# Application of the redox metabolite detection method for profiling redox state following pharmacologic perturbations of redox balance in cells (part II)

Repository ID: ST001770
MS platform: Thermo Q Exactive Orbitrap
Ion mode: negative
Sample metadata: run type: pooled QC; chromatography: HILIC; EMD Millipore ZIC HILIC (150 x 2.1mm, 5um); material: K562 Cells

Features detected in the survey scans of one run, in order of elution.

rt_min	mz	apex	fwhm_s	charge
1.76	871.594	8.5e4	11	-
1.76	299.259	7.9e4	6	-
1.76	276.987	7.8e4	6	-
1.76	834.590	7.7e4	17	-
1.76	271.228	7.7e4	10	-
1.76	167.005	7.0e4	15	-
1.76	91.288	6.9e4	17	-
1.76	88.062	6.7e4	15	-
1.76	291.125	6.3e4	6	-
1.76	94.067	6.2e4	15	-
1.76	269.212	5.4e4	11	-
1.76	309.984	4.7e4	6	-
1.76	295.265	4.3e4	9	-
1.76	382.998	3.7e4	9	-
1.76	388.156	3.4e4	11	-
1.76	341.939	3.1e4	13	-
1.78	522.922	1.0e5	9	1
1.78	274.000	9.9e4	11	-
1.78	313.239	3.7e4	15	-
1.80	349.009	1.8e5	9	1
1.80	616.473	1.2e5	12	1
1.80	391.025	1.2e5	8	-
1.80	239.202	1.1e5	6	-
1.80	180.013	9.4e4	11	-
1.80	506.979	9.1e4	9	1
1.80	393.023	9.0e4	9	-
1.80	224.002	9.0e4	8	-
1.80	378.982	8.8e4	9	-
1.80	492.963	8.7e4	8	-
1.80	478.294	7.2e4	11	-
1.80	277.144	6.9e4	7	-
1.80	275.979	6.4e4	12	-
1.80	642.489	6.0e4	9	-
1.80	305.019	5.5e4	11	-
1.80	277.004	5.0e4	6	-
1.82	440.953	1.5e5	7	-
1.82	260.992	1.2e5	9	-
1.82	317.990	1.0e5	9	-
1.82	485.992	8.8e4	9	-
1.82	334.994	8.2e4	10	-
1.82	456.940	5.3e4	10	-
1.84	225.186	1.2e5	9	-
1.84	416.948	1.0e5	8	-
1.84	423.027	8.6e4	11	-
1.84	480.310	8.5e4	15	-
1.84	299.027	8.0e4	9	-
1.84	508.906	7.9e4	11	-
1.84	236.105	6.5e4	15	-
1.84	471.976	6.3e4	9	-
1.84	352.981	5.2e4	9	-
1.84	270.252	4.5e4	15	-
1.84	336.012	4.5e4	6	-
1.84	279.124	4.5e4	3	-
1.84	295.228	4.2e4	35	-
1.84	244.986	4.0e4	17	-
1.84	435.253	3.5e4	9	-
1.84	599.321	3.0e4	6	-
1.84	322.998	2.7e4	7	-
1.86	458.969	5.4e4	7	-
1.86	343.261	2.9e4	9	-
1.87	584.358	1.1e5	13	-
1.87	349.978	8.9e4	9	-
1.87	582.342	7.8e4	16	-
1.87	134.072	5.0e4	9	-
1.87	99.926	4.4e4	9	-
1.87	206.163	4.2e4	9	-
1.87	292.999	4.2e4	10	-
1.87	267.161	3.6e4	4	-
1.87	280.207	3.4e4	6	-
1.87	409.009	3.2e4	6	-
1.87	336.021	2.8e4	13	-
1.87	639.902	2.6e4	6	-
1.87	332.975	2.6e4	6	-
1.87	239.129	2.3e4	6	-
1.87	259.985	2.2e4	13	-
1.89	327.923	2.4e4	4	-
1.91	556.327	1.7e5	16	-
1.91	426.969	1.3e5	39	-
1.91	258.008	1.1e5	6	-
1.91	456.973	9.4e4	11	1
1.91	253.145	7.7e4	26	-
1.91	163.062	6.6e4	96	-
1.91	409.237	4.2e4	19	-
1.91	221.118	4.0e4	6	-
1.91	365.118	3.6e4	6	-
1.91	341.196	3.6e4	9	-
1.91	131.035	3.5e4	9	-
1.91	262.145	3.5e4	6	-
1.91	452.279	3.4e4	9	-
1.91	423.222	3.3e4	13	-
1.91	283.256	3.2e4	6	-
1.91	695.467	3.0e4	9	-
1.91	315.254	2.3e4	6	-
1.91	243.196	2.3e4	6	-
1.94	498.290	9.1e4	12	1
1.94	248.973	7.8e4	26	-
1.94	102.056	7.0e4	104	-
1.94	436.284	6.4e4	11	-
1.94	191.108	5.0e4	39	-
1.94	356.960	4.1e4	9	-
1.94	227.072	3.8e4	13	-
1.94	269.140	2.8e4	9	-
1.94	689.502	2.5e4	4	-
1.98	255.114	1.8e5	9	1
1.98	354.962	1.0e5	8	-
1.98	169.124	7.3e4	37	-
1.98	163.113	6.8e4	28	-
1.98	137.941	6.6e4	15	-
1.98	350.985	4.5e4	9	-
1.98	223.134	4.4e4	12	-
1.98	526.122	3.7e4	4	-
1.98	234.158	3.3e4	9	-
1.98	477.011	3.3e4	6	-
1.98	391.083	3.2e4	6	-
1.98	571.224	3.2e4	9	-
1.98	501.030	2.9e4	4	-
1.98	250.153	2.5e4	6	-
2.00	689.176	2.1e5	6	1
2.00	371.067	4.8e4	14	-
2.02	193.048	2.4e5	11	-
2.02	171.060	2.4e5	9	-
2.02	396.088	2.0e5	8	1
2.02	158.061	1.6e5	9	-
2.02	229.959	1.4e5	6	-
2.02	461.038	1.1e5	6	-
2.02	544.180	9.3e4	6	1
2.02	389.027	7.5e4	6	-
2.02	431.069	6.4e4	6	-
2.02	341.282	6.4e4	11	-
2.02	226.181	6.4e4	10	-
2.02	333.593	6.3e4	10	-
2.02	241.145	6.0e4	6	-
2.02	313.165	5.9e4	10	-
2.02	169.087	5.9e4	13	-
2.02	243.992	5.9e4	4	-
2.02	557.331	5.8e4	12	-
2.02	626.293	5.3e4	7	-
2.02	449.311	4.8e4	10	-
2.02	221.082	4.3e4	9	-
2.02	156.067	4.2e4	41	-
2.02	245.039	4.1e4	6	-
2.02	507.057	4.1e4	6	-
2.02	143.035	3.9e4	28	-
2.02	641.213	3.9e4	4	-
2.02	88.040	3.8e4	15	-
2.02	377.056	3.8e4	6	-
2.02	234.150	3.7e4	20	-
2.02	397.199	3.5e4	9	-
2.02	230.997	3.2e4	6	-
2.02	411.040	2.9e4	9	-
2.02	283.192	2.9e4	6	-
2.02	240.144	2.7e4	17	-
2.02	299.259	2.7e4	6	-
2.04	418.069	1.3e5	11	1
2.04	525.118	4.4e4	11	-
2.05	292.192	7.1e4	67	-
2.05	294.135	6.7e4	14	-
2.05	221.118	5.2e4	10	-
2.05	118.927	5.1e4	76	-
2.05	473.010	4.5e4	9	-
2.05	236.174	3.7e4	6	-
2.05	478.294	3.4e4	4	-
2.05	249.171	3.1e4	11	-
2.05	764.525	3.1e4	11	-
2.05	242.221	3.0e4	9	-
2.05	239.129	2.6e4	22	-
2.05	413.064	2.4e4	6	-
2.05	333.253	2.4e4	6	-
2.05	490.875	2.2e4	4	-
2.07	448.307	1.1e5	12	-
2.09	242.176	2.1e5	12	1
2.09	116.960	6.8e4	96	-
2.09	182.010	5.9e4	85	-
2.09	127.077	5.6e4	35	-
2.09	258.008	3.7e4	4	-
2.09	351.034	3.4e4	9	-
2.09	229.135	3.2e4	7	-
2.09	235.182	2.5e4	11	-
2.09	271.228	2.4e4	4	-
2.09	344.027	2.3e4	9	-
2.11	514.284	2.4e4	9	-
2.11	347.245	2.2e4	4	-
2.12	225.008	9.5e4	9	-
2.12	874.623	3.7e4	15	-
2.12	381.204	3.1e4	9	-
2.12	393.982	2.9e4	7	-
2.12	127.004	2.2e4	9	-
2.12	239.093	2.2e4	4	-
2.14	321.001	2.4e4	9	-
2.16	170.997	8.0e4	33	-
2.16	170.028	4.8e4	20	-
2.16	172.106	4.4e4	15	-
2.16	82.049	4.0e4	15	-
2.16	105.936	3.6e4	11	-
2.16	268.065	2.7e4	6	-
2.16	252.091	2.5e4	7	-
2.16	295.207	2.2e4	13	-
2.16	109.041	2.2e4	17	-
2.18	312.055	1.2e5	8	1
2.20	255.114	1.3e5	8	1
